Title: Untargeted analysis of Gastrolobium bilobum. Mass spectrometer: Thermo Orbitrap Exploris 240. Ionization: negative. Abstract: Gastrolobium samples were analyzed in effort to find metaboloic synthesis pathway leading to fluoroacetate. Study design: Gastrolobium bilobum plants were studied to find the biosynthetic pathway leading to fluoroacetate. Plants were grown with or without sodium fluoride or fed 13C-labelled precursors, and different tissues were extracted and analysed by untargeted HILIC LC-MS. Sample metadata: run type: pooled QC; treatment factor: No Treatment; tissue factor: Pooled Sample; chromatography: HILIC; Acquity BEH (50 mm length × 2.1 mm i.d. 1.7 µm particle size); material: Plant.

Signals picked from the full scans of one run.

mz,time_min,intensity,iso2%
136.8917,1.33,1.6e5,-
325.0179,1.33,9.2e4,-
189.0768,1.33,5.1e4,-
216.9923,1.33,4.5e4,-
353.1092,1.33,4.4e4,-
282.9830,1.33,4.3e4,-
238.0286,1.33,4.0e4,-
101.0244,1.33,3.7e4,-
280.0309,1.33,3.4e4,-
177.9296,1.34,3.3e5,-
174.9352,1.34,1.3e5,-
261.0004,1.34,1.0e5,-
335.1249,1.34,7.4e4,-
227.0615,1.34,6.5e4,-
340.9914,1.34,6.3e4,-
405.1404,1.34,5.7e4,-
161.0093,1.34,3.6e4,-
242.1762,1.34,2.9e4,-
287.0903,1.34,3.5e5,-
118.9242,1.34,2.6e5,-
248.0800,1.34,2.4e5,-
235.0823,1.34,2.2e5,-
263.9379,1.34,2.1e5,-
497.1669,1.34,1.6e5,-
161.9820,1.34,8.5e4,-
178.9281,1.34,8.0e4,-
298.0780,1.34,6.8e4,-
228.9997,1.34,6.2e4,-
371.0983,1.34,5.6e4,-
215.0392,1.34,4.5e4,-
347.0256,1.34,3.8e4,-
289.0671,1.34,3.6e4,-
202.0727,1.34,3.6e4,-
339.1297,1.34,3.2e4,-
72.9931,1.34,3.1e4,-
314.1094,1.35,4.5e5,-
255.0189,1.35,2.7e5,-
144.9918,1.35,2.2e5,-
251.0208,1.35,2.0e5,-
329.1254,1.35,1.6e5,-
212.9792,1.35,1.1e5,-
289.0872,1.35,1.0e5,-
265.0677,1.35,6.0e4,-
187.9813,1.35,4.5e4,-
160.9658,1.35,4.5e4,-
312.9731,1.35,4.3e4,-
224.0047,1.35,3.8e4,-
214.8799,1.35,3.7e4,-
57.0346,1.35,3.6e4,-
222.9347,1.35,3.3e4,-
91.0002,1.35,2.6e5,-
99.9258,1.35,2.3e5,-
365.1068,1.35,1.1e5,-
134.8652,1.35,1.0e5,-
287.0777,1.35,5.7e4,-
422.1303,1.35,5.4e4,-
449.1092,1.35,5.0e4,-
280.9668,1.35,4.8e4,-
203.9371,1.35,4.7e4,-
190.8425,1.35,3.6e4,-
365.0360,1.35,3.5e4,-
162.9399,1.35,3.2e4,-
170.8710,1.35,2.9e4,-
190.0356,1.35,2.8e4,-
134.8947,1.36,4.1e5,-
493.1734,1.36,1.4e5,-
135.8948,1.36,8.4e4,-
273.0253,1.36,6.9e4,-
165.0226,1.36,6.6e4,-
306.0578,1.36,6.2e4,-
201.9061,1.36,6.0e4,-
350.0730,1.36,5.0e4,-
189.8581,1.36,4.7e4,-
161.9137,1.36,4.5e4,-
359.0954,1.36,3.7e4,-
309.0573,1.36,3.7e4,-
230.9981,1.36,3.6e4,-
133.0506,1.36,3.9e5,-
129.9758,1.36,1.3e5,-
241.0723,1.36,6.1e4,-
57.9757,1.36,4.8e4,-
197.0429,1.36,3.9e4,-
216.9445,1.36,3.3e4,-
483.1519,1.36,3.2e4,-
529.1539,1.36,1.5e5,-
227.0555,1.36,9.3e4,-
355.1584,1.36,7.2e4,-
51.2411,1.36,6.0e4,-
326.1092,1.36,5.7e4,-
533.0966,1.36,4.9e4,-
296.1002,1.36,4.6e4,-
387.1310,1.36,4.5e4,-
281.0516,1.36,4.4e4,-
464.0917,1.36,3.8e4,-
456.1723,1.36,3.6e4,-
53.1289,1.36,3.4e4,-
216.0513,1.36,3.1e4,-
309.1192,1.37,1.7e5,-
187.8611,1.37,8.5e4,-
158.9755,1.37,4.1e4,-
242.0671,1.37,4.0e4,-
149.0455,1.37,3.0e4,-
355.1246,1.37,2.8e5,-
317.1120,1.37,5.5e4,-
443.1768,1.37,4.6e4,-
299.0905,1.37,4.5e4,-
218.9635,1.37,4.5e4,-
163.9858,1.37,3.4e4,-
272.9345,1.37,3.2e4,-
188.9498,1.37,3.1e4,-
286.0780,1.37,2.8e4,-
345.0957,1.38,2.8e5,30
423.1123,1.38,1.9e5,-
290.9451,1.38,1.6e5,-
237.0405,1.38,5.5e4,-
267.0662,1.38,5.2e4,-
168.0415,1.38,4.6e4,-
411.1295,1.38,4.1e4,-
153.8686,1.38,3.3e4,-
112.9993,1.38,3.0e4,-
384.1920,1.38,2.9e4,-
523.2396,1.38,2.0e5,-
248.0800,1.38,1.8e5,-
342.1043,1.38,9.3e4,-
540.2297,1.38,9.1e4,-
513.2105,1.38,6.9e4,-
383.1898,1.38,6.0e4,-
237.0083,1.38,4.4e4,-
174.8283,1.38,3.9e4,-
121.9440,1.38,3.8e4,-
119.9244,1.38,3.6e4,-
162.8391,1.39,1.0e5,-
119.9470,1.39,8.8e4,-
102.9568,1.39,8.7e4,-
325.1140,1.39,8.5e4,-
497.1670,1.39,8.5e4,-
197.9632,1.39,8.4e4,-
218.0282,1.39,7.4e4,-
245.9843,1.39,3.8e4,-
104.9538,1.39,3.2e4,-
317.0465,1.39,3.0e4,-
237.9500,1.39,2.9e4,-
93.0079,1.39,3.5e5,-
210.9830,1.39,1.1e5,-
169.8341,1.39,9.9e4,-
272.8833,1.39,8.9e4,-
210.9315,1.39,8.2e4,-
68.9958,1.39,8.1e4,-
299.9192,1.39,8.1e4,-
189.0405,1.39,7.6e4,-
168.8363,1.39,7.3e4,-
167.8367,1.39,6.9e4,-
248.9604,1.39,6.1e4,-
278.0005,1.39,6.1e4,-
315.0852,1.39,5.7e4,-
171.8315,1.39,5.3e4,-
226.0124,1.39,4.6e4,-
509.2241,1.39,3.4e4,-
208.9859,1.40,2.9e5,-
208.9346,1.40,1.7e5,-
235.9535,1.40,1.7e5,-
190.9284,1.40,1.2e5,-
451.2185,1.40,1.1e5,-
468.2087,1.40,9.4e4,-
160.8420,1.40,7.1e4,-
172.9579,1.40,5.3e4,-
307.0166,1.40,5.3e4,-
232.9759,1.40,5.1e4,-
286.9121,1.40,5.0e4,-
180.9731,1.40,4.7e4,-
144.9775,1.40,4.6e4,-
229.9012,1.40,3.2e4,-
215.8770,1.40,3.1e4,-
124.9840,1.40,3.0e4,-
187.0612,1.40,3.0e4,-
223.9001,1.40,2.9e4,-
118.9926,1.40,1.3e5,-
236.9529,1.40,9.8e4,-
307.0674,1.40,8.8e4,-
432.1513,1.40,6.0e4,-
441.1899,1.40,5.9e4,-
479.1195,1.40,4.9e4,-
313.9309,1.40,4.9e4,-
286.9508,1.40,4.1e4,-
164.8362,1.40,3.3e4,-
180.8997,1.40,2.9e4,-
132.9918,1.40,1.3e5,-
364.1252,1.40,7.6e4,-
455.1533,1.40,7.1e4,-
272.0887,1.40,6.1e4,-
385.1137,1.40,4.2e4,-
253.0314,1.40,4.1e4,-
381.1154,1.40,3.9e4,-
244.0133,1.40,3.8e4,-
373.0446,1.41,8.4e4,-
439.1820,1.41,6.0e4,-
385.1468,1.41,5.1e4,-
468.1280,1.41,3.8e4,-
311.0562,1.41,3.3e5,-
355.1037,1.41,1.9e5,-
